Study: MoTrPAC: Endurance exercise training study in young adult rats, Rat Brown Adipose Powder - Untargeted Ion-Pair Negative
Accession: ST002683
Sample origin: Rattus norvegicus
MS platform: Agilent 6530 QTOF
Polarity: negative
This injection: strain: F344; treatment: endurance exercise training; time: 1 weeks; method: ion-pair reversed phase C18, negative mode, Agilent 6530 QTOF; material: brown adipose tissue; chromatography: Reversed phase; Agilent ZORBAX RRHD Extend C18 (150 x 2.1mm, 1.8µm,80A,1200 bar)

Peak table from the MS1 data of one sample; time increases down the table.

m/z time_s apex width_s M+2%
386.979 332 2.6e3 5 -
443.889 332 2.5e3 4 -
651.068 332 2.4e3 6 -
667.034 332 2.0e3 4 -
599.996 333 1.0e4 5 -
445.992 333 9.1e3 5 -
371.008 333 6.3e3 5 -
431.028 333 6.1e3 7 -
385.971 333 5.0e3 6 -
645.052 333 5.0e3 6 -
467.973 333 4.4e3 7 -
865.093 333 3.9e3 5 -
403.981 333 3.9e3 6 -
859.078 333 2.9e3 4 -
1139.138 333 2.9e3 4 -
818.191 333 2.8e3 5 -
1115.292 333 2.5e3 5 46
370.967 333 2.5e3 5 -
549.975 333 2.4e3 6 -
546.162 333 2.3e3 6 -
437.045 333 2.3e3 7 -
543.961 333 2.1e3 7 -
513.032 333 2.1e3 7 -
453.009 334 3.1e3 6 -
473.002 334 3.0e3 4 -
392.969 334 2.7e3 5 -
412.955 334 2.2e3 7 -
544.147 335 5.8e3 7 -
842.250 335 3.1e3 9 -
578.187 335 2.6e3 7 -
560.178 336 9.1e3 7 15
558.162 336 7.7e3 6 -
576.173 336 5.3e3 7 -
484.907 337 2.1e3 6 -
239.035 338 2.3e3 6 -
422.931 339 4.3e3 51 -
118.925 339 4.2e3 8 -
232.976 339 3.2e3 21 -
529.926 339 2.9e3 6 -
199.852 339 2.5e3 5 -
464.921 339 2.3e3 10 -
251.974 340 4.9e3 12 -
554.983 341 4.5e3 5 -
636.986 341 2.5e3 4 -
557.994 341 2.2e3 5 -
615.003 341 2.1e3 6 -
399.028 342 1.1e4 5 -
302.066 342 1.0e4 4 -
380.030 342 8.6e3 6 -
589.105 342 8.6e3 5 -
475.009 342 7.8e3 4 -
141.017 342 7.1e3 10 -
521.046 342 6.1e3 5 -
397.032 342 5.3e3 5 -
481.952 342 5.2e3 7 -
366.014 342 4.5e3 4 -
349.012 342 4.4e3 5 -
135.031 342 4.3e3 11 -
124.008 342 4.2e3 5 -
359.012 342 3.9e3 4 -
464.033 342 3.9e3 5 -
668.100 342 3.9e3 4 -
557.008 342 3.8e3 4 -
436.940 342 3.7e3 4 -
434.993 342 3.5e3 4 -
552.982 342 3.4e3 6 -
374.989 342 3.2e3 3 -
481.031 342 3.1e3 5 -
762.060 342 3.1e3 3 -
597.032 342 2.9e3 6 -
555.988 342 2.8e3 5 -
107.037 342 2.6e3 3 -
479.956 342 2.6e3 7 -
324.093 342 2.5e3 6 -
509.966 342 2.5e3 5 -
414.996 342 2.2e3 4 -
563.034 342 2.2e3 5 -
483.952 342 2.2e3 5 -
130.945 343 8.3e3 15 -
132.924 343 7.3e3 10 -
312.095 343 4.4e3 5 -
100.934 343 4.3e3 9 -
115.921 343 4.3e3 11 -
498.020 343 3.0e3 7 -
669.013 343 2.6e3 5 -
462.032 343 2.4e3 6 -
593.948 343 2.3e3 10 -
496.025 344 6.7e3 6 -
593.031 344 4.1e3 5 -
525.046 344 3.0e3 6 -
445.978 344 2.6e3 8 -
521.961 344 2.2e3 10 -
449.974 345 7.1e3 6 -
417.949 345 6.5e3 6 -
595.938 345 5.7e3 4 -
369.008 345 4.4e3 5 -
111.010 345 3.6e3 7 -
175.025 345 3.5e3 6 -
399.939 345 3.2e3 7 -
145.015 345 3.2e3 6 -
575.937 345 2.4e3 5 -
402.947 345 2.3e3 5 -
451.011 345 2.1e3 7 -
112.989 346 9.1e3 6 -
363.974 346 5.5e3 9 -
303.953 346 5.4e3 9 -
365.037 346 3.4e3 5 -
331.000 346 3.0e3 7 -
317.970 346 2.8e3 5 -
189.004 346 2.4e3 4 -
384.972 346 2.2e3 9 -
444.995 346 2.2e3 5 -
308.989 346 2.2e3 7 -
286.951 346 2.1e3 6 -
99.010 347 6.9e3 7 -
181.013 347 3.2e3 7 -
196.030 347 2.8e3 4 -
453.969 349 2.3e3 4 -
391.969 349 2.3e3 7 -
554.150 351 9.2e3 4 -
401.058 351 6.5e3 6 -
500.126 351 4.9e3 5 -
102.977 351 4.5e3 4 -
57.036 351 4.5e3 12 -
419.068 351 3.2e3 6 -
163.026 352 1.0e4 4 -
316.036 352 1.0e4 5 -
465.970 352 7.7e3 5 -
87.010 352 7.7e3 8 -
383.048 352 7.4e3 7 -
455.081 352 5.7e3 5 -
185.014 352 5.2e3 5 -
101.026 352 4.4e3 6 -
242.034 352 4.0e3 4 -
591.178 352 3.6e3 5 -
119.036 352 3.4e3 9 -
483.980 352 3.1e3 4 -
362.293 352 2.9e3 5 -
103.005 352 2.9e3 5 -
290.946 352 2.8e3 5 -
228.946 352 2.5e3 5 -
80.967 352 2.2e3 3 -
447.960 353 5.9e3 5 -
343.021 353 5.2e3 4 -
422.209 353 3.1e3 3 -
419.965 353 2.7e3 4 -
296.010 353 2.6e3 4 -
462.980 353 2.3e3 3 -
196.896 353 2.1e3 3 -
639.766 354 6.3e3 8 -
582.068 354 5.2e3 11 -
618.162 354 3.4e3 3 -
800.004 354 3.4e3 11 -
1017.969 354 3.3e3 8 -
857.702 354 3.1e3 3 -
759.725 354 3.0e3 3 -
836.098 354 2.8e3 3 -
716.138 354 2.7e3 4 -
962.700 354 2.6e3 3 -
378.110 354 2.4e3 4 -
443.814 354 2.4e3 11 -
444.819 354 2.3e3 5 -
270.985 354 2.1e3 4 -
541.790 355 3.3e3 8 -
586.854 356 5.9e3 8 -
448.817 356 2.9e3 9 -
420.803 356 2.2e3 7 -
642.774 357 4.2e3 8 -
684.832 357 2.2e3 7 -
418.802 357 2.1e3 7 -
510.859 358 1.0e4 8 -
428.848 358 9.7e3 14 -
446.820 358 7.7e3 9 -
544.797 358 5.7e3 9 -
198.918 358 5.6e3 11 -
322.826 358 4.4e3 9 -
608.836 358 4.2e3 7 -
680.045 358 3.6e3 8 -
319.827 358 3.0e3 9 -
320.826 358 3.0e3 9 -
426.023 358 2.8e3 10 -
316.828 358 2.5e3 9 -
196.951 358 2.3e3 8 -
722.779 358 2.2e3 7 -
546.794 358 2.2e3 8 -
706.813 358 2.1e3 7 -
644.770 358 2.0e3 8 -
762.732 359 7.1e3 10 -
860.710 359 6.1e3 9 -
826.770 359 4.5e3 8 -
980.667 359 3.3e3 7 -
664.756 359 3.2e3 12 -
974.652 359 2.8e3 9 -
764.730 359 2.8e3 10 -
940.712 359 2.7e3 8 -
330.873 359 2.5e3 15 -
946.730 359 2.4e3 7 -
862.707 359 2.3e3 8 -
722.988 359 2.0e3 5 -
848.754 361 5.1e3 7 -
882.691 361 3.3e3 7 -
956.680 361 2.8e3 11 -
858.703 361 2.5e3 7 -
646.784 362 7.2e3 10 -
750.777 362 6.5e3 7 -
864.719 362 6.1e3 8 -
388.066 362 4.7e3 5 -
962.697 362 4.1e3 7 -
290.088 362 3.4e3 6 -
434.864 363 7.6e3 11 -
137.892 363 6.4e3 16 -
652.800 363 5.2e3 8 -
99.926 363 4.3e3 16 -
548.807 363 3.5e3 10 -
336.888 363 3.2e3 14 -
766.742 363 3.2e3 10 -
956.975 363 3.1e3 21 -
132.900 364 9.1e3 16 -
456.011 364 8.1e3 16 79
957.969 364 4.6e3 21 -
138.892 364 2.8e3 5 -
611.145 365 3.3e3 23 -
399.948 367 1.1e4 13 -
450.829 367 2.4e3 9 -
403.945 367 2.1e3 13 -
153.869 369 3.7e3 14 -
270.797 369 2.6e3 12 -
400.950 371 3.2e3 14 -
356.098 371 2.8e3 4 -
70.947 372 1.0e4 17 -
401.946 372 6.8e3 13 -
436.944 372 3.3e3 10 72
155.866 372 2.7e3 14 -
485.103 372 2.6e3 6 -
72.943 373 8.0e3 15 -
378.981 373 7.5e3 10 -
476.958 373 6.9e3 3 -
574.935 373 2.3e3 4 -
654.978 374 5.1e3 9 -
736.987 374 4.6e3 4 -
660.993 374 3.7e3 10 -
758.970 374 3.1e3 4 -
1012.983 374 2.8e3 8 -
752.953 374 2.4e3 8 -
598.993 374 2.3e3 7 -
1034.964 374 2.2e3 4 -
1018.999 374 2.1e3 9 -
592.977 375 4.0e3 7 -
316.981 377 5.2e3 7 -
525.072 377 4.8e3 5 -
1180.118 377 4.1e3 7 -
138.980 377 2.7e3 7 -
610.949 377 2.5e3 6 -
199.001 378 9.7e3 6 -
915.006 378 8.5e3 8 -
1175.035 378 8.0e3 8 12
899.040 378 6.6e3 8 -
1181.053 378 4.8e3 8 14
1191.108 378 4.1e3 6 -
835.002 378 3.7e3 5 -
281.005 378 3.5e3 4 -
318.978 378 3.0e3 6 -
1197.016 378 3.0e3 13 -
168.992 378 2.4e3 5 -
672.948 378 2.4e3 5 -
1169.126 378 2.2e3 6 -
612.944 378 2.1e3 5 -
836.999 378 2.1e3 6 -
451.050 378 2.1e3 5 -
1069.072 378 2.1e3 4 -
823.046 378 1.0e4 8 9
1095.031 378 6.4e3 5 42
557.002 378 6.1e3 5 -
341.025 378 4.7e3 5 -
1099.040 378 3.9e3 8 21
160.962 378 3.4e3 5 -
1117.010 378 2.2e3 6 -
1010.026 383 8.9e3 9 7
451.050 385 2.7e3 7 -
647.030 386 4.4e3 12 -
307.035 387 9.8e3 12 -
128.035 387 5.7e3 8 -
325.007 387 3.2e3 6 -
406.318 387 2.6e3 11 -
410.047 387 2.5e3 6 -
234.976 388 1.0e4 17 -
201.038 388 8.7e3 8 -
483.049 388 7.2e3 9 -
477.033 388 6.0e3 12 -
419.049 388 5.9e3 6 -
266.959 388 4.6e3 15 -
389.037 388 4.3e3 7 -
313.051 388 4.2e3 5 -
589.046 388 2.2e3 8 -
531.062 388 2.0e3 7 -
277.024 389 5.9e3 7 -
236.970 389 5.2e3 16 -
359.026 389 4.4e3 8 -
346.990 389 3.4e3 8 -
204.966 390 6.1e3 8 -
329.017 390 4.4e3 8 -
287.051 390 3.8e3 5 -
324.087 390 3.4e3 5 -
426.993 390 3.2e3 6 -
453.037 390 2.7e3 8 -
111.020 390 2.3e3 6 -
208.983 390 2.3e3 6 -
441.030 390 2.2e3 6 -
247.014 391 7.9e3 8 -
300.040 391 4.4e3 12 -
141.017 391 4.1e3 7 -
171.028 391 4.1e3 7 -
314.981 391 3.5e3 8 -
322.114 391 3.5e3 5 -
306.951 391 3.0e3 7 -
286.969 391 3.0e3 7 -
428.996 391 3.0e3 10 -
444.961 391 2.9e3 10 -
220.984 391 2.7e3 10 -
368.971 391 2.3e3 6 -
320.997 391 2.3e3 5 -
336.961 391 2.3e3 7 -
146.983 391 2.2e3 6 -
436.941 391 2.2e3 11 -
392.965 391 2.1e3 15 -
418.967 391 2.1e3 5 -
229.012 392 6.5e3 6 -
299.006 392 5.6e3 6 -
411.020 392 3.2e3 8 -
264.904 392 2.9e3 8 -
388.957 392 2.4e3 10 -
408.988 392 2.4e3 10 -
511.023 393 5.1e3 7 -
160.962 393 3.3e3 15 -
393.018 393 3.3e3 11 -
236.948 393 3.3e3 15 -
398.981 393 2.8e3 15 -
499.016 393 2.8e3 11 -
608.998 393 2.7e3 9 -
311.016 393 2.3e3 6 -
282.958 393 2.3e3 10 -
460.981 393 2.3e3 10 -
348.969 393 2.2e3 11 -
454.968 393 2.2e3 13 -
520.998 393 2.1e3 6 -
316.981 394 7.9e3 15 46
571.044 394 6.0e3 6 -
387.004 394 5.0e3 12 -
276.941 394 4.0e3 13 -
490.994 394 3.9e3 13 -
771.052 394 3.8e3 8 -
469.005 394 3.6e3 12 -
484.978 394 3.5e3 11 -
374.963 394 3.2e3 13 -
498.939 394 3.1e3 13 -
853.055 394 3.1e3 7 -
412.920 394 2.8e3 8 -
506.961 394 2.5e3 10 -
296.971 394 2.5e3 9 -
230.965 394 2.3e3 9 -
200.955 395 7.1e3 9 -
831.070 395 6.0e3 8 -
598.991 395 4.9e3 9 -
669.015 395 4.4e3 7 -
1197.015 395 4.3e3 8 -
1091.098 395 4.1e3 5 -
138.980 395 3.5e3 9 -
954.960 395 3.0e3 10 -
676.959 395 3.0e3 9 -
272.976 395 2.7e3 13 -
319.043 395 2.6e3 5 -
1077.059 396 9.4e3 5 -
190.973 396 8.3e3 8 -
1067.111 396 7.5e3 5 20
574.973 396 7.1e3 6 -
1089.094 396 5.9e3 6 -
578.982 396 5.2e3 6 -
1181.048 396 5.0e3 8 -
524.069 396 4.7e3 6 -
404.974 396 4.6e3 14 -
1117.017 396 4.0e3 5 -
653.047 396 4.0e3 9 -
262.994 396 3.9e3 8 -
645.025 396 3.5e3 9 -
640.958 396 3.3e3 7 -
346.297 396 3.3e3 18 -
374.990 396 3.1e3 17 -
250.994 396 3.1e3 7 -
314.942 396 3.0e3 9 -
576.969 396 3.0e3 5 -
856.984 396 2.7e3 9 -
1113.083 396 2.7e3 7 -
223.002 396 2.7e3 8 -
869.028 396 2.6e3 6 -
592.978 396 2.6e3 13 -
1175.034 396 2.5e3 6 -
384.903 396 2.4e3 5 -
1119.009 396 2.4e3 5 -
675.030 396 2.4e3 8 -
672.951 396 2.1e3 6 -
